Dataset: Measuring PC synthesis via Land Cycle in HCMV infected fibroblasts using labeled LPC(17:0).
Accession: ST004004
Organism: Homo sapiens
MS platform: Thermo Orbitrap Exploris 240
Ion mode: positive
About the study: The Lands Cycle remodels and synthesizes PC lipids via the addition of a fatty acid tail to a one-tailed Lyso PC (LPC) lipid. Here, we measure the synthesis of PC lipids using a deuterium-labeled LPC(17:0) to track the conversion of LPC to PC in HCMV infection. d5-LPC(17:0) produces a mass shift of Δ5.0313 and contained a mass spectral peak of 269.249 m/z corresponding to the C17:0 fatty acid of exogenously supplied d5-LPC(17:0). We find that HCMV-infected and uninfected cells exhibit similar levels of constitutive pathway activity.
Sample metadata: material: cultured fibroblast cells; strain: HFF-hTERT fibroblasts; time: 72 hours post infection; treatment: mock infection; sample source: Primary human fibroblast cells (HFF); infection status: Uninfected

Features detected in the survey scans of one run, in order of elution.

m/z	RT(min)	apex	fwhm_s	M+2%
809.6520	7.73	3.8e5	10	-
804.5502	7.73	3.3e5	10	-
597.5087	7.73	2.6e5	6	-
853.6462	7.73	1.9e5	5	-
696.6131	7.74	4.0e5	6	-
636.5920	7.74	3.4e5	5	-
636.5557	7.74	2.1e5	6	-
838.5538	7.74	1.8e5	6	-
419.3154	7.74	1.5e5	6	-
756.6245	7.75	3.0e5	10	-
746.5067	7.75	2.5e5	6	-
806.6051	7.77	3.6e5	9	-
810.6548	7.77	3.0e5	10	-
769.6180	7.77	2.7e5	9	-
812.5554	7.77	2.7e5	12	-
882.5627	7.77	2.0e5	11	-
783.6083	7.78	4.3e5	12	-
721.5569	7.78	3.4e5	6	-
792.0885	7.78	3.1e5	10	-
820.6205	7.78	2.5e5	6	-
842.6497	7.78	2.1e5	8	-
757.5927	7.78	1.9e5	16	-
854.6501	7.78	1.2e5	6	-
681.6663	7.79	3.4e5	3	-
802.5319	7.79	2.7e5	8	-
818.5901	7.79	2.3e5	14	-
1110.7862	7.81	3.9e5	3	-
580.5466	7.81	3.6e5	4	-
842.5890	7.81	2.5e5	21	-
479.3195	7.81	2.0e5	23	-
526.3161	7.82	3.3e5	22	-
799.0964	7.82	3.1e5	10	-
802.1145	7.82	2.5e5	5	-
937.5871	7.82	2.4e5	8	-
1132.7685	7.82	2.3e5	3	-
799.5432	7.82	1.7e5	3	-
859.5712	7.83	4.1e5	7	-
817.5870	7.83	4.1e5	12	-
881.5589	7.83	3.7e5	10	-
601.5222	7.83	2.6e5	14	-
642.5301	7.83	2.6e5	3	-
854.5400	7.83	2.3e5	11	-
863.5826	7.83	2.2e5	12	-
761.6428	7.83	2.0e5	6	-
831.6531	7.83	1.8e5	13	-
931.5706	7.83	1.7e5	6	-
1361.8644	7.85	3.0e5	4	-
659.4461	7.85	3.0e5	2	-
1154.9729	7.85	2.0e5	3	-
660.4889	7.85	1.5e5	10	-
841.6464	7.86	2.7e5	12	-
751.5440	7.86	2.3e5	12	-
796.5225	7.86	1.6e5	14	-
783.6424	7.88	4.4e5	12	-
667.6707	7.88	3.3e5	3	-
1158.7835	7.88	3.2e5	4	-
807.6340	7.88	2.8e5	11	-
968.6997	7.88	2.0e5	3	-
692.5583	7.89	2.1e5	6	-
887.5937	7.89	1.7e5	12	-
341.2684	7.89	1.6e5	8	-
796.0735	7.89	1.6e5	4	-
823.6680	7.89	1.5e5	12	-
635.4642	7.89	1.3e5	4	-
834.5224	7.89	1.1e5	13	-
1539.1165	7.90	1.2e5	3	-
579.4019	7.90	1.2e5	32	-
784.5233	7.91	3.0e5	6	-
818.5655	7.91	2.6e5	8	-
858.5192	7.91	2.1e5	3	-
380.3523	7.91	1.9e5	6	-
563.4644	7.91	1.4e5	4	-
788.6380	7.91	1.4e5	8	-
749.6140	7.91	1.3e5	18	-
820.6555	7.91	9.7e4	7	-
763.7277	7.93	3.9e5	4	-
684.5894	7.93	2.8e5	5	-
762.5406	7.94	4.2e5	7	-
523.4720	7.94	2.0e5	5	-
1220.3450	7.94	1.4e5	3	-
660.4891	7.94	9.8e4	13	-
1194.8169	7.94	7.2e4	8	-
800.5553	7.96	1.3e5	4	-
852.6099	7.96	8.8e4	7	-
596.5245	7.97	1.6e5	7	-
221.1172	7.97	1.0e5	15	-
852.5689	7.97	1.0e5	11	-
794.5662	7.98	4.4e5	10	-
828.6326	7.98	2.8e5	12	-
788.5561	7.98	1.8e5	6	-
601.4804	7.98	1.4e5	9	-
460.3057	7.98	1.1e5	12	-
742.5745	8.00	3.7e5	7	-
770.6397	8.00	1.7e5	12	-
808.6552	8.00	1.4e5	10	-
796.6669	8.01	2.6e5	3	-
828.5479	8.01	2.0e5	5	-
617.5128	8.01	1.8e5	7	-
532.4394	8.01	1.4e5	4	-
816.5474	8.01	1.1e5	11	-
341.2685	8.01	7.1e4	11	-
705.5900	8.01	6.2e4	5	-
639.4955	8.02	3.5e5	5	-
1124.8022	8.02	2.9e5	3	-
634.5401	8.02	2.7e5	7	-
1146.7840	8.02	2.4e5	4	-
855.6620	8.02	1.2e5	9	-
577.5188	8.02	1.0e5	7	-
895.6167	8.02	8.4e4	10	-
908.5525	8.02	7.7e4	5	-
634.5765	8.02	7.5e4	5	-
584.5248	8.04	2.4e5	7	-
718.6338	8.04	2.1e5	6	-
886.5710	8.04	1.5e5	6	-
599.5033	8.04	1.4e5	5	-
850.6308	8.04	1.2e5	11	-
551.3708	8.04	7.2e4	3	-
590.5481	8.05	4.4e5	4	-
669.6866	8.05	2.1e5	4	-
489.4153	8.05	8.7e4	27	-
821.6242	8.05	7.2e4	8	-
791.5754	8.05	6.3e4	7	-
766.6541	8.06	3.1e5	6	-
878.5846	8.06	2.7e5	14	-
589.4798	8.06	2.2e5	7	-
549.4877	8.06	1.4e5	7	-
883.6158	8.06	1.4e5	16	-
864.6098	8.06	9.4e4	4	-
536.1654	8.06	8.2e4	11	-
797.6239	8.08	3.8e5	17	-
1172.7994	8.08	2.5e5	3	-
1150.8173	8.08	2.4e5	4	-
798.5381	8.08	1.8e5	6	-
668.6183	8.08	1.5e5	7	-
868.5560	8.08	1.5e5	13	-
738.5887	8.08	9.0e4	4	-
900.6060	8.08	8.5e4	9	-
851.6334	8.08	8.2e4	7	-
702.5428	8.08	7.0e4	5	-
862.5709	8.09	3.2e5	5	-
843.6627	8.09	2.5e5	14	-
884.5529	8.09	1.9e5	3	-
895.5749	8.09	1.7e5	16	-
808.6205	8.09	1.1e5	12	-
960.7335	8.09	1.0e5	3	-
313.2736	8.09	6.8e4	5	-
772.6655	8.11	2.0e5	4	-
840.6103	8.11	1.2e5	5	-
841.6134	8.11	1.2e5	5	-
1202.7920	8.11	1.1e5	3	-
562.5555	8.12	3.6e5	3	-
778.5722	8.12	3.2e5	7	-
580.5661	8.12	1.9e5	3	-
706.5743	8.12	1.6e5	4	-
602.5483	8.12	1.5e5	4	-
804.5478	8.12	1.3e5	6	-
912.5870	8.12	1.1e5	3	-
800.5543	8.13	1.2e5	5	-
896.5778	8.13	7.9e4	7	-
862.5908	8.13	7.9e4	6	-
1162.8178	8.15	3.2e5	6	-
1184.7995	8.15	1.9e5	3	-
910.5686	8.15	1.1e5	5	-
889.6365	8.15	8.4e4	11	-
884.6190	8.15	8.2e4	10	-
702.3998	8.15	5.3e4	11	-
888.5861	8.16	2.8e5	6	-
798.6807	8.16	2.2e5	5	-
694.4950	8.16	2.2e5	5	-
761.7123	8.16	2.1e5	4	-
778.5888	8.16	2.0e5	3	-
918.7085	8.16	2.0e5	4	-
785.6245	8.16	1.8e5	16	-
736.5060	8.16	1.7e5	4	-
753.4223	8.16	1.3e5	5	-
1070.7570	8.16	1.0e5	4	-
517.4466	8.16	9.6e4	16	-
790.6546	8.16	9.5e4	15	-
615.5714	8.16	9.4e4	11	-
643.5270	8.16	8.8e4	7	-
947.7435	8.16	8.8e4	3	-
842.6502	8.16	8.4e4	32	-
502.2927	8.16	8.4e4	23	-
726.5419	8.16	8.2e4	9	-
546.3596	8.16	6.7e4	12	-
622.5402	8.16	6.3e4	8	-
821.6684	8.17	3.3e5	9	-
652.6711	8.17	3.2e5	5	-
587.5483	8.17	2.8e5	3	-
766.6542	8.17	2.4e5	5	-
780.5898	8.17	1.9e5	10	-
737.5092	8.17	1.7e5	3	-
837.6832	8.17	1.7e5	11	-
603.5347	8.17	1.5e5	6	-
577.4800	8.17	1.4e5	4	-
638.5714	8.17	1.4e5	5	-
826.5711	8.17	1.3e5	10	-
783.6536	8.17	1.0e5	17	-
792.5661	8.17	9.2e4	5	-
802.5712	8.17	8.7e4	12	-
624.6396	8.17	8.7e4	3	-
891.5871	8.17	6.6e4	9	-
682.5739	8.19	1.9e5	5	-
537.4874	8.19	1.3e5	5	-
774.5378	8.19	1.1e5	3	-
804.6099	8.19	9.2e4	4	-
848.6130	8.19	8.7e4	12	-
700.2517	8.19	8.1e4	15	-
402.2084	8.19	7.8e4	11	-
784.6209	8.20	3.5e5	20	-
753.5585	8.20	1.6e5	6	-
786.6255	8.20	8.0e4	3	-
714.5874	8.20	6.9e4	5	-
615.4956	8.21	4.5e5	10	-
575.5033	8.21	3.2e5	8	-
694.6337	8.21	2.7e5	8	-
752.5551	8.21	1.7e5	7	-
288.9218	8.21	6.6e4	7	-
781.6476	8.23	4.0e5	11	-
792.6698	8.23	2.2e5	4	-
820.5815	8.24	4.3e5	5	-
1138.8175	8.24	2.3e5	4	-
1160.7996	8.24	1.6e5	4	-
1295.3646	8.24	1.5e5	3	-
842.5634	8.24	1.4e5	7	-
911.8006	8.24	1.1e5	3	-
366.3729	8.24	8.2e4	26	-
876.6695	8.24	6.7e4	4	-
922.5686	8.26	8.4e4	3	-
210.1206	8.26	6.3e4	7	-
538.5388	8.26	4.7e4	4	-
900.5868	8.27	1.8e5	5	-
776.6158	8.28	3.6e5	14	-
682.6341	8.28	2.9e5	7	-
790.5716	8.28	2.1e5	7	-
603.5718	8.28	1.6e5	7	-
608.5271	8.28	1.2e5	5	-
568.5348	8.28	9.1e4	6	-
687.6653	8.28	9.0e4	4	-
797.6495	8.28	8.8e4	7	-
812.5540	8.28	8.2e4	6	-
396.3319	8.28	5.4e4	7	-
775.6682	8.30	4.1e5	11	18
1150.8176	8.30	3.3e5	4	-
563.5032	8.30	3.1e5	7	-
1172.7994	8.30	2.1e5	4	-
847.6643	8.30	8.9e4	14	-
996.7308	8.31	4.1e5	4	-
876.5866	8.31	3.4e5	5	-
898.5681	8.31	1.2e5	4	-
462.2657	8.31	5.6e4	6	-
852.5867	8.31	4.3e4	6	-
786.6808	8.32	4.1e5	4	-
636.5559	8.32	3.2e5	7	-
762.6251	8.32	2.0e5	20	-
877.6366	8.32	8.0e4	10	-
823.6390	8.32	5.6e4	11	-
854.6258	8.32	5.5e4	5	-
804.6930	8.32	5.4e4	8	-
720.6497	8.34	1.9e5	4	-
864.6464	8.34	9.3e4	20	-
891.6516	8.34	6.7e4	7	-
965.6224	8.34	6.0e4	10	-
1215.9915	8.35	4.2e5	3	-
576.5712	8.35	3.9e5	4	-
597.5088	8.35	3.4e5	4	-
687.4778	8.35	3.2e5	5	-
641.5112	8.35	2.8e5	6	-
594.5818	8.35	2.4e5	4	-
852.6460	8.35	2.0e5	14	-
792.5874	8.35	1.8e5	6	-
845.6788	8.35	1.4e5	19	-
857.6778	8.35	1.2e5	16	-
704.4677	8.35	1.1e5	4	-
693.5633	8.35	1.0e5	3	-
1009.7665	8.35	9.8e4	6	-
868.6177	8.35	8.6e4	8	-
677.4488	8.35	7.7e4	4	-
740.6397	8.35	5.9e4	10	-
846.6569	8.35	5.5e4	7	-
864.5867	8.36	1.9e5	5	-
893.6232	8.36	1.3e5	9	-
737.7126	8.36	1.2e5	4	-
602.5226	8.36	1.2e5	7	-
683.3184	8.36	8.6e4	11	-
806.6045	8.36	8.5e4	9	-
642.3423	8.36	6.7e4	30	-
687.4954	8.36	4.9e4	7	-
840.6465	8.38	4.2e5	17	-
903.6522	8.38	3.4e5	11	-
840.5868	8.38	2.4e5	6	-
738.7442	8.38	1.7e5	3	-
629.5872	8.38	1.5e5	6	-
625.5398	8.38	1.2e5	6	-
897.6344	8.38	1.1e5	9	-
902.6016	8.38	1.0e5	4	-
822.6363	8.38	9.8e4	20	-
851.6375	8.38	9.3e4	11	-
971.6399	8.38	8.5e4	11	-
767.6194	8.38	7.9e4	8	-
713.6809	8.38	7.0e4	5	-
850.6285	8.38	6.3e4	7	-
302.3053	8.38	5.8e4	9	-
663.4956	8.39	4.2e5	5	-
708.6495	8.39	2.9e5	7	-
749.6243	8.39	2.0e5	16	-
780.6691	8.39	1.9e5	4	-
724.6444	8.39	1.9e5	6	-
669.5769	8.39	1.4e5	5	-
634.5422	8.39	1.2e5	6	-
341.2685	8.39	1.1e5	22	-
810.6705	8.39	9.6e4	8	-
839.6796	8.39	8.7e4	7	-
715.5090	8.39	8.6e4	4	-
823.6013	8.39	8.6e4	7	-
862.5688	8.39	8.5e4	5	-
725.3656	8.39	5.5e4	7	-
586.5403	8.41	4.1e5	5	-
589.5190	8.41	2.5e5	7	-
798.6369	8.41	2.4e5	20	-
766.5704	8.41	8.3e4	5	-
739.6006	8.41	5.3e4	4	-
620.5973	8.42	2.4e5	7	-
788.6382	8.42	1.9e5	8	-
920.6426	8.42	1.3e5	11	-
702.5428	8.42	8.8e4	5	-
872.7325	8.42	8.0e4	9	-
716.5584	8.42	4.8e4	4	-
670.6340	8.43	4.4e5	4	-
602.5870	8.43	4.3e5	7	11
748.6214	8.43	3.6e5	17	-
844.6651	8.43	1.4e5	7	-
504.5138	8.43	1.1e5	3	-
607.4696	8.43	8.8e4	3	-
648.5558	8.43	8.7e4	7	-
656.6186	8.43	7.6e4	3	-
750.6268	8.43	6.7e4	10	-
754.5735	8.43	5.9e4	14	-
833.6785	8.45	3.6e5	15	-
551.5509	8.45	1.9e5	4	-
806.6856	8.45	1.0e5	4	-
866.6024	8.45	9.4e4	7	-
1152.8332	8.45	9.2e4	4	-
614.5711	8.45	8.1e4	3	-
777.5464	8.45	6.5e4	19	-
509.4563	8.45	5.8e4	3	-
282.2789	8.45	5.1e4	7	-
698.6652	8.45	4.7e4	4	-
786.6367	8.46	1.6e5	15	-
652.6714	8.46	7.9e4	4	-
299.0616	8.46	6.1e4	16	-
825.6555	8.46	5.5e4	24	-
835.2375	8.46	5.1e4	5	-
702.3995	8.46	4.7e4	4	-
380.3523	8.47	2.8e5	5	-
749.7120	8.47	1.9e5	5	-
756.6344	8.47	1.5e5	6	-
619.5274	8.47	1.2e5	6	-
789.6423	8.47	7.9e4	12	-
579.5346	8.49	1.8e5	5	-
840.7272	8.49	8.2e4	4	-
706.6449	8.49	6.8e4	4	-
750.5908	8.49	5.5e4	6	-
866.6622	8.50	1.8e5	16	-
720.6497	8.50	5.9e4	7	-
795.6077	8.50	5.4e4	7	-
312.3261	8.50	5.2e4	5	-
638.5167	8.50	5.0e4	6	-
596.5975	8.51	3.4e5	4	-
582.5504	8.51	3.3e5	5	-
701.6810	8.51	3.1e5	5	-
327.2893	8.51	1.5e5	11	-
633.4853	8.51	1.2e5	6	-
325.2736	8.51	1.1e5	4	-
332.3206	8.51	9.5e4	4	-
795.6637	8.51	8.9e4	7	-
330.3050	8.51	8.7e4	3	-
740.6565	8.51	8.0e4	3	-
766.6551	8.51	6.9e4	17	-
661.5184	8.51	6.4e4	5	-
804.5875	8.51	6.0e4	6	-
546.3597	8.51	5.7e4	17	-
573.4402	8.51	4.9e4	13	-
665.5695	8.51	4.7e4	6	-
839.6993	8.53	3.7e5	11	-
774.6366	8.53	3.3e5	16	-
1370.3815	8.53	1.8e5	3	-
890.6023	8.53	1.3e5	8	-
1368.3828	8.53	1.1e5	3	-
682.6340	8.53	1.0e5	6	-
654.6031	8.53	9.5e4	5	-
850.6294	8.53	6.2e4	9	-
800.6966	8.54	4.0e5	4	-
747.7334	8.54	1.9e5	4	-
773.7291	8.54	1.1e5	3	-
796.6662	8.54	8.8e4	15	-
640.5508	8.54	8.2e4	15	-
429.2401	8.54	4.9e4	16	-
804.6929	8.56	7.8e4	9	-
882.6330	8.56	7.8e4	6	-
